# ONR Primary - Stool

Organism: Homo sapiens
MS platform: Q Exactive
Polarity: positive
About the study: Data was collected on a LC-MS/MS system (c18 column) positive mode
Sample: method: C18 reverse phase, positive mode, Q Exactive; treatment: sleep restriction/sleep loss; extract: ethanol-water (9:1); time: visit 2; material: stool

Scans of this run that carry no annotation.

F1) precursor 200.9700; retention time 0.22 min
84.9597	49
102.9702	11
134.9987	23
153.0093	10
162.9938	21
172.9780	6
190.9886	100
191.9898	13
200.9729	16

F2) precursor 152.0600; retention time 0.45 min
56.9651	6
67.0546	6
92.8998	3
105.0697	5
107.0491	5
109.1008	4
110.0359	6
110.9754	4
111.0438	6
111.9682	9
124.0751	6
124.0861	4
125.0595	10
128.9860	9
129.9864	5
146.9965	8
152.0566	100

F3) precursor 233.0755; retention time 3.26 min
101.9311	4
105.0696	4
117.0695	6
133.1010	5
141.0690	5
145.0642	7
145.1008	4
149.8363	4
173.0963	8
175.1122	6
187.1096	4
187.1485	5
201.0919	5
215.0654	5
215.1422	4
233.0764	100

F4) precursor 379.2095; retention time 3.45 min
55.0416	5
209.1168	12
379.2094	100

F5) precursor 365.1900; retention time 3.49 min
91.9092	5
95.0118	3
360.9746	4
365.1927	100

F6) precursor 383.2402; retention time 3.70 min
123.0419	19
228.9820	4
267.1200	8
297.0733	4
383.2410	100

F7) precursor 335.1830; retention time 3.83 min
71.0390	3
102.1003	4
107.0856	5
120.0927	4
335.1827	100

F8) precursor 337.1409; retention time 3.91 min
107.9345	5
144.9423	5
304.8372	6
337.1384	100

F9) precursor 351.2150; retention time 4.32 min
73.9581	5
90.9766	8
107.0854	6
125.0960	11
293.1715	5
351.2142	100

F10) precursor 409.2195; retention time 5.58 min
257.0452	7
331.0503	7
409.2141	100

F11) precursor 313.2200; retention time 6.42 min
57.0703	12
71.0858	7
81.0700	11
84.9598	4
85.1013	6
95.0852	7
126.1338	5
218.2674	5
230.1411	6
313.2159	100

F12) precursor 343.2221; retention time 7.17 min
58.0658	5
184.0733	25
239.7418	5
264.2688	22
343.2213	100

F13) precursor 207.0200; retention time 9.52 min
115.9639	100
133.9743	38
163.8239	5
184.0017	11

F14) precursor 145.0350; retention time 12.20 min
62.9294	8
84.9597	21
97.0075	9
102.9700	4
103.9553	4
121.9661	39
122.0191	100
